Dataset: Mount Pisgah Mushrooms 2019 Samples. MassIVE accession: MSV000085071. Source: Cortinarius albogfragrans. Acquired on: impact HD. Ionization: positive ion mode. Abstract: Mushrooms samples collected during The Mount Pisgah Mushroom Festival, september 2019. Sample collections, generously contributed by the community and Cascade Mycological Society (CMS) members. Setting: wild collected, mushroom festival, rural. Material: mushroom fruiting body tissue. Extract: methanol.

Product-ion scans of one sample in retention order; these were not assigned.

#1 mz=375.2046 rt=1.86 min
{116.0437, 100} {200.1113, 39} {70.0339, 31} {114.0290, 27} {129.1157, 27} {84.0509, 26} {184.1141, 21} {208.0429, 18} {189.0703, 18} {156.1180, 17} {188.0512, 15} {110.0458, 14} {172.0410, 13} {218.1745, 12} {86.0667, 12} {112.0858, 11} {337.1893, 11} {227.1069, 11} {229.1383, 10} {196.1116, 10} {266.1570, 10} {245.1808, 9} {159.0710, 9} {375.2085, 9} {215.1330, 8} {262.1530, 8} {230.1380, 7} {343.1756, 7} {313.1736, 7} {195.0936, 7} {214.1263, 7} {176.1207, 7} {130.9772, 7} {130.0240, 7} {289.0766, 7} {166.0992, 6}

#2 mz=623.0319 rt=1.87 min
{623.0309, 100} {540.0041, 85} {477.9849, 36} {558.0141, 32} {393.9638, 22} {475.9888, 20} {455.9823, 15} {415.9656, 14} {413.9694, 13} {541.0062, 10} {351.9497, 10} {331.9433, 9} {289.9291, 6} {373.9581, 5} {457.9803, 5} {478.9841, 4} {353.9454, 4} {395.9600, 4}

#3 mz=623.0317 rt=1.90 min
{623.0319, 100} {540.0035, 95} {477.9839, 36} {558.0144, 33} {393.9622, 18} {475.9877, 17} {455.9832, 15} {331.9419, 13} {415.9642, 13} {541.0042, 12} {413.9694, 11} {351.9524, 7} {289.9319, 5} {457.9756, 5} {478.9835, 5} {373.9555, 5} {395.9590, 4} {329.9466, 4} {291.9248, 4} {269.9232, 4}

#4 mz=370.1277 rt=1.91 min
{178.0521, 100} {238.0780, 45} {179.0543, 10} {206.0493, 8} {129.0764, 7} {239.0813, 5} {155.0581, 4} {110.0445, 4} {156.0527, 3} {368.2941, 3}

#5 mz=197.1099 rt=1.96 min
{137.0834, 100} {179.0983, 28} {95.0312, 21} {108.0414, 8} {197.1092, 8} {138.0887, 6} {136.0500, 5} {150.0684, 5} {151.1010, 5} {70.0331, 5} {95.0563, 3} {96.0348, 3}

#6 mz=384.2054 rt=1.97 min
{384.2051, 100} {338.1975, 97} {346.3141, 46} {110.0448, 43} {218.1744, 28} {339.1989, 21} {320.1855, 13} {156.0568, 8} {347.3211, 8} {111.0477, 8} {293.1736, 8} {95.0310, 7} {323.1880, 7} {321.1913, 6} {340.2156, 6} {275.1569, 5} {86.0676, 5} {129.0784, 5} {366.1926, 4} {112.0554, 4} {133.0775, 4} {157.0384, 4} {70.0322, 4} {114.0274, 4} {347.1530, 4} {225.1424, 4} {192.1275, 4} {238.1306, 4} {282.0875, 4} {138.0290, 3} {226.1425, 3} {154.1350, 3} {222.1105, 3} {136.0518, 3} {367.1939, 3} {127.0850, 3}

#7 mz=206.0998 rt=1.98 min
{70.0325, 100} {132.0586, 15} {160.0524, 12} {84.9292, 11} {105.0412, 11} {81.0397, 11} {118.0402, 8} {107.0574, 8} {110.0434, 8} {112.0855, 8} {145.0629, 8} {106.0432, 7} {110.0689, 7} {94.0410, 7} {143.0637, 7} {93.0303, 6} {131.0639, 6} {144.1097, 6} {87.0140, 6} {119.0620, 6} {163.0848, 6} {102.9430, 6} {148.0874, 6} {164.0483, 6}

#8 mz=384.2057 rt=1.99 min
{384.2045, 100} {338.1974, 87} {346.3146, 36} {110.0444, 36} {218.1744, 26} {339.1991, 21} {156.0534, 11} {320.1841, 10} {95.0327, 7} {219.1754, 6} {347.3189, 6} {340.2085, 6} {293.1738, 6} {236.1638, 5} {366.1921, 5} {294.1760, 5} {338.1613, 5} {192.1313, 5} {321.1811, 4} {96.0358, 4} {196.1139, 3} {130.0801, 3} {341.2155, 3} {86.0671, 3} {225.1501, 3} {320.1531, 3} {109.0476, 3} {130.0398, 3} {227.1098, 3} {126.0312, 3} {280.0529, 3} {281.1723, 3} {173.1066, 3}

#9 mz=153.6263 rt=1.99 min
{110.0568, 100} {91.0259, 16} {145.0785, 14} {105.0423, 13} {117.0427, 13} {119.0590, 12} {95.0321, 12} {135.0676, 11} {93.0401, 11} {133.0742, 11} {131.0607, 10} {72.0485, 10} {84.0515, 10} {97.0477, 8} {83.0276, 6} {67.0216, 6} {120.0571, 6} {140.9643, 6} {138.0534, 6} {144.0715, 5} {146.0838, 5}

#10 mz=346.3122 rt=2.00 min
{218.1733, 100} {346.3120, 48} {219.1765, 14} {112.0853, 8} {161.1106, 4} {275.2354, 3}

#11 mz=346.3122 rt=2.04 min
{218.1730, 100} {346.3119, 49} {219.1766, 13} {112.0853, 8}

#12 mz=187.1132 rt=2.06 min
{81.0395, 100} {79.0234, 44} {109.0751, 15} {91.0252, 12} {123.0906, 11} {82.0423, 11} {83.0179, 10} {95.0585, 7} {105.0165, 7} {109.0388, 7} {95.0200, 7} {77.0070, 6} {151.0892, 6} {111.0541, 6} {107.0585, 6} {67.0210, 5} {105.0430, 5} {131.0586, 5} {71.0182, 5} {84.0511, 5} {93.0408, 5} {97.0361, 4} {99.0538, 4} {139.0878, 4} {94.0369, 4} {167.0554, 3} {120.0646, 3} {159.0672, 3} {136.0633, 3} {159.0995, 3}

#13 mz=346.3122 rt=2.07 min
{218.1731, 100} {346.3117, 54} {219.1763, 14} {112.0853, 7} {275.2340, 3} {161.1105, 3}

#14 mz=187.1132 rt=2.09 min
{81.0395, 100} {79.0238, 46} {105.0427, 24} {91.0256, 24} {123.0926, 20} {83.0197, 19} {107.0574, 17} {93.0417, 13} {95.0563, 13} {109.0741, 13} {97.0368, 12} {95.0212, 10} {139.0905, 10} {133.0765, 9} {111.0531, 8} {84.0510, 8} {185.1457, 7} {131.0592, 6} {167.1320, 6} {109.0378, 6} {121.0717, 6} {105.0160, 5} {77.0076, 5} {123.0582, 5} {83.0536, 4} {121.0386, 4} {111.0892, 4} {135.0516, 4} {126.1018, 4} {122.0761, 4} {67.0221, 4} {113.0401, 4} {151.0117, 4} {169.1007, 4} {69.0377, 4} {73.0332, 3}

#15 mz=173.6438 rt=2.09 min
{112.0852, 100} {84.0505, 56} {129.1138, 50} {147.0933, 27} {105.0425, 24} {145.0778, 24} {119.0600, 22} {161.1109, 22} {133.0766, 22} {159.0945, 21} {131.0610, 19} {91.0251, 12} {107.0580, 11} {117.0432, 9} {113.0892, 6} {95.0566, 6} {162.1107, 5} {148.0927, 5} {81.0392, 5} {93.0409, 4} {135.0932, 4} {98.0672, 4} {130.1177, 4} {85.0538, 4} {130.0526, 3} {144.0697, 3} {121.0740, 3} {122.0705, 3} {160.0987, 3}

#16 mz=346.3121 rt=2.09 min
{218.1732, 100} {346.3118, 53} {219.1767, 15} {112.0855, 7} {275.2350, 3}

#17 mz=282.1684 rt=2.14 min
{236.1592, 100} {110.0443, 12} {237.1607, 10} {282.1680, 10} {221.1482, 8} {167.1329, 7} {209.1475, 5} {165.0808, 4} {127.0873, 3} {99.0531, 3} {218.1469, 3}

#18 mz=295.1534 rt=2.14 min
{136.0515, 100} {119.0233, 18} {91.0249, 18} {137.0547, 6} {218.1741, 5}

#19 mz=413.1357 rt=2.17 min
{136.0378, 100} {162.0193, 64} {281.0860, 30} {227.1092, 11} {163.0214, 7} {354.1699, 6} {137.0402, 6} {326.1731, 4} {310.1794, 4} {120.0396, 4} {282.0868, 4} {292.1699, 3}

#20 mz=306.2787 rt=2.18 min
{218.1734, 100} {306.2791, 29} {219.1762, 15} {161.1115, 5}

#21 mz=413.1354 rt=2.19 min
{136.0376, 100} {162.0194, 80} {227.1088, 53} {281.0864, 31} {137.0405, 9} {163.0214, 6} {282.0893, 5} {120.0400, 5} {354.1705, 5} {326.1733, 4} {292.1671, 4} {228.1141, 3} {310.1802, 3}

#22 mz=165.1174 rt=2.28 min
{165.1172, 100} {122.0587, 68} {94.0237, 22} {135.0675, 10} {137.0830, 6} {123.0638, 4} {109.0483, 4} {136.0729, 3} {121.0500, 3} {95.0294, 3} {84.9302, 3} {108.0390, 2}

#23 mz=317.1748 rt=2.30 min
{262.1297, 100} {274.1308, 60} {263.1331, 14} {317.1745, 13} {275.1340, 10} {234.1331, 5} {218.1362, 4} {216.1217, 3}

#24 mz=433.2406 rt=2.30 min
{218.1734, 100} {227.1086, 74} {433.2405, 57} {341.1883, 26} {219.1765, 19} {261.2181, 15} {279.2306, 14} {228.1131, 8} {342.1960, 5} {280.2332, 4} {86.0669, 4} {129.0762, 4} {170.0599, 4} {110.0447, 3}

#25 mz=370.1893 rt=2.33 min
{324.1811, 100} {370.1896, 72} {110.0446, 42} {325.1827, 17} {156.0551, 8} {326.1936, 7} {306.1702, 7} {95.0321, 6} {129.0775, 5} {309.1685, 5} {70.0330, 4} {127.0074, 3}

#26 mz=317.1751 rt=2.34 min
{262.1299, 100} {274.1309, 76} {159.0913, 44} {317.1758, 15} {263.1330, 14} {72.0485, 11} {86.0665, 11} {114.0643, 10} {275.1359, 10} {132.0769, 6} {218.1370, 6} {70.0333, 5} {234.1332, 5} {102.0623, 5} {120.0558, 5} {129.0785, 5} {110.0456, 5} {227.0784, 5} {84.0498, 4} {216.1187, 4} {87.0252, 4} {162.0672, 4} {273.0875, 4} {160.0936, 4} {173.1098, 3} {218.1738, 3} {177.0724, 3}

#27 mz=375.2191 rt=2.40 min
{331.2277, 100} {332.2316, 20} {303.1955, 20} {129.1137, 20} {262.1669, 19} {112.0855, 10} {288.1827, 8} {84.0510, 4} {304.1975, 4} {263.1700, 4} {129.0780, 3} {218.1737, 3}

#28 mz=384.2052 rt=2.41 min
{384.2049, 100} {338.1971, 99} {110.0437, 46} {293.1731, 46} {346.3115, 40} {218.1737, 31} {339.1994, 25} {320.1864, 25} {156.0546, 23} {129.0781, 14} {347.3147, 12} {84.0498, 11} {70.0328, 11} {340.2089, 10} {366.1906, 10} {302.1733, 9} {323.1904, 9} {120.0536, 8} {155.0585, 8} {112.0604, 8} {86.0662, 7} {95.0308, 7} {294.1733, 6} {285.1490, 6} {277.0930, 6} {219.1764, 6} {136.0550, 5} {116.0457, 5} {173.1086, 5} {275.1624, 5} {229.0673, 5} {292.1529, 5} {225.1428, 5} {263.1586, 5} {157.0797, 5} {284.1610, 4}

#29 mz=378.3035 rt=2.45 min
{129.1135, 100} {112.0856, 55} {378.3022, 21} {246.1698, 16} {84.0505, 13} {232.1545, 12} {218.1726, 10} {129.0775, 9} {130.1171, 9} {110.0437, 9} {113.0891, 6} {70.0328, 5} {250.1642, 5} {86.0665, 5} {136.0510, 5} {346.3109, 4} {116.0451, 4} {72.0491, 4} {173.1086, 3} {120.0545, 3} {156.0547, 3}

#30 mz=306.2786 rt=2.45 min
{218.1733, 100} {306.2790, 30} {219.1775, 18} {144.0573, 17} {161.1102, 4}
